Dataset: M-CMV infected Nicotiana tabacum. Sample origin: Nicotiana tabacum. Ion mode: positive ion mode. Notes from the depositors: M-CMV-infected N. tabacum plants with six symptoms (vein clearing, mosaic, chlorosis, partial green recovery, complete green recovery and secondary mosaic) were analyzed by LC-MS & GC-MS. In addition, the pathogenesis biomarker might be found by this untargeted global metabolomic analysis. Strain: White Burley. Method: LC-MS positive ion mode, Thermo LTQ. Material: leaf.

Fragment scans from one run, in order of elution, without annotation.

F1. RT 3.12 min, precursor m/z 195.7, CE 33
149.0 (65), 163.1 (141), 164.0 (999), 177.1 (66), 178.0 (70), 181.7 (52)

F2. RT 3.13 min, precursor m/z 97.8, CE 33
96.9 (999), 97.9 (881)

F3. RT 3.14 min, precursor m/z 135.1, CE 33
88.9 (999), 135.1 (609)

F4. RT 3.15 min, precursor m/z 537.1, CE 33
327.4 (59), 343.1 (379), 357.3 (147), 375.1 (555), 505.1 (45), 519.2 (999), 520.2 (44)

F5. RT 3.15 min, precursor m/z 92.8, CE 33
61.0 (13), 63.9 (31), 73.0 (8), 74.9 (7), 92.9 (999)

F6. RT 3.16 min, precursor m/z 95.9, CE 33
94.9 (999), 95.8 (739)

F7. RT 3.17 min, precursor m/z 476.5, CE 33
459.3 (999), 460.3 (84)

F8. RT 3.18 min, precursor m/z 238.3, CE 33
96.0 (367), 109.9 (388), 192.2 (72), 202.1 (59), 220.2 (999), 221.2 (183)

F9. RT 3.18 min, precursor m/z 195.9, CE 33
163.1 (115), 163.9 (999), 178.1 (43), 181.6 (50)

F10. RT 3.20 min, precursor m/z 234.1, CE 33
217.2 (999)

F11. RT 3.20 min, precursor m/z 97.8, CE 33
68.9 (7), 97.9 (999)

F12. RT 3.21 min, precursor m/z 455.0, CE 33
239.2 (999)

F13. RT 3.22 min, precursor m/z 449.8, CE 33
162.0 (189), 212.2 (298), 214.2 (169), 239.2 (241), 258.2 (343), 259.2 (407), 261.1 (170), 285.3 (284), 286.5 (479), 287.2 (321), 291.2 (178), 296.0 (205), 300.4 (363), 301.3 (228), 317.5 (171), 359.6 (171), 368.1 (172), 369.1 (540), 401.0 (163), 402.7 (605), 403.5 (699), 404.3 (349), 405.2 (759), 406.7 (205), 411.6 (598), 413.3 (420), 416.6 (298), 417.8 (302), 418.4 (481), 421.6 (299), 424.1 (276), 428.6 (199), 430.9 (384), 431.6 (302), 432.3 (763), 433.4 (999)

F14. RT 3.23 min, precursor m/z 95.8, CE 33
94.9 (819), 95.9 (999)

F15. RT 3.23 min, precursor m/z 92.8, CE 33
92.0 (190), 93.1 (999)

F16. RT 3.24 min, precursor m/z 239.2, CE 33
87.9 (95), 90.8 (40), 109.8 (92), 112.8 (60), 118.9 (60), 122.9 (58), 133.0 (177), 153.1 (81), 156.2 (87), 161.1 (46), 164.0 (87), 171.2 (58), 174.9 (66), 177.0 (81), 179.2 (87), 181.0 (66), 183.2 (78), 189.1 (53), 192.2 (72), 193.3 (80), 194.3 (85), 196.3 (82), 197.4 (203), 203.1 (152), 205.7 (160), 207.3 (137), 211.0 (126), 220.1 (358), 221.2 (999), 222.2 (271)

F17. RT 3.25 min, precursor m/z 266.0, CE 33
231.0 (999)

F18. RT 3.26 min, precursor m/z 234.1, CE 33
217.0 (999)

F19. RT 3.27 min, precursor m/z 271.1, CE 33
126.9 (719), 136.1 (115), 149.0 (137), 167.1 (546), 181.0 (237), 194.2 (281), 209.0 (999), 210.1 (102), 225.2 (220), 226.2 (63), 227.1 (568), 228.3 (50), 238.2 (66), 252.2 (197), 253.1 (293), 254.2 (62)

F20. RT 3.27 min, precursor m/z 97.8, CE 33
54.9 (15), 68.9 (17), 79.0 (6), 97.9 (999)

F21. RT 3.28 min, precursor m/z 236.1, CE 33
159.0 (999), 218.6 (112)

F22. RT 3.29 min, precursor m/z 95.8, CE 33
93.1 (7), 95.8 (999)

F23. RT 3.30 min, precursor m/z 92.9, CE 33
60.9 (12), 75.0 (12), 92.8 (999)

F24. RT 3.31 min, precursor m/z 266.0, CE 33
231.2 (999), 248.4 (160), 249.1 (866)

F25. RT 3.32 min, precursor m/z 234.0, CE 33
217.1 (999)

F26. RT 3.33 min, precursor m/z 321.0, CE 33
182.0 (999), 302.9 (257)

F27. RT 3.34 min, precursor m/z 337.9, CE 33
105.1 (56), 122.1 (89), 152.0 (49), 158.7 (59), 163.1 (50), 167.1 (48), 174.3 (72), 175.1 (55), 205.3 (97), 206.1 (66), 214.3 (101), 225.2 (69), 236.0 (107), 239.1 (107), 259.8 (61), 277.3 (57), 279.4 (99), 290.1 (212), 291.2 (139), 292.1 (89), 293.0 (117), 294.3 (80), 295.2 (181), 301.2 (386), 302.2 (110), 303.4 (79), 305.1 (458), 306.1 (246), 309.3 (104), 311.2 (90), 319.1 (917), 320.2 (617), 321.1 (999), 322.2 (80), 322.8 (333), 323.9 (62)

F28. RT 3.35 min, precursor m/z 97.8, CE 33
54.9 (12), 69.0 (7), 69.9 (10), 97.9 (999)

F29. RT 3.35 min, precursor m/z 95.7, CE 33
94.9 (957), 95.9 (999)

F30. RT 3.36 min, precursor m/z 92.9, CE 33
73.9 (26), 80.8 (11), 92.9 (999)

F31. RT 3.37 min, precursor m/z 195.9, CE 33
163.1 (129), 163.9 (999), 178.0 (44), 181.7 (53)

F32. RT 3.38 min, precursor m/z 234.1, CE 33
217.2 (999)

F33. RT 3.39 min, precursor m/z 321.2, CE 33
181.9 (999), 302.8 (131)

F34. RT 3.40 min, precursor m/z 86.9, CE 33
58.9 (2), 69.0 (5), 86.8 (999)

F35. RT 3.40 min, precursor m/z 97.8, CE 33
68.9 (13), 97.9 (999)

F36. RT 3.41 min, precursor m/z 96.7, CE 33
95.8 (834), 97.0 (999)

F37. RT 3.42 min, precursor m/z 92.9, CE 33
60.8 (27), 63.1 (7), 63.9 (10), 64.9 (8), 73.9 (13), 74.8 (34), 92.9 (999)

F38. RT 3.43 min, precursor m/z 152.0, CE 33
123.0 (999), 123.9 (770), 152.0 (227)

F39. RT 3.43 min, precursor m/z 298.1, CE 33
165.0 (111), 263.0 (999), 269.2 (57), 279.2 (111), 280.3 (221), 280.9 (669)

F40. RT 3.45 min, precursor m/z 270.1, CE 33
83.9 (999), 251.2 (57), 251.9 (494)
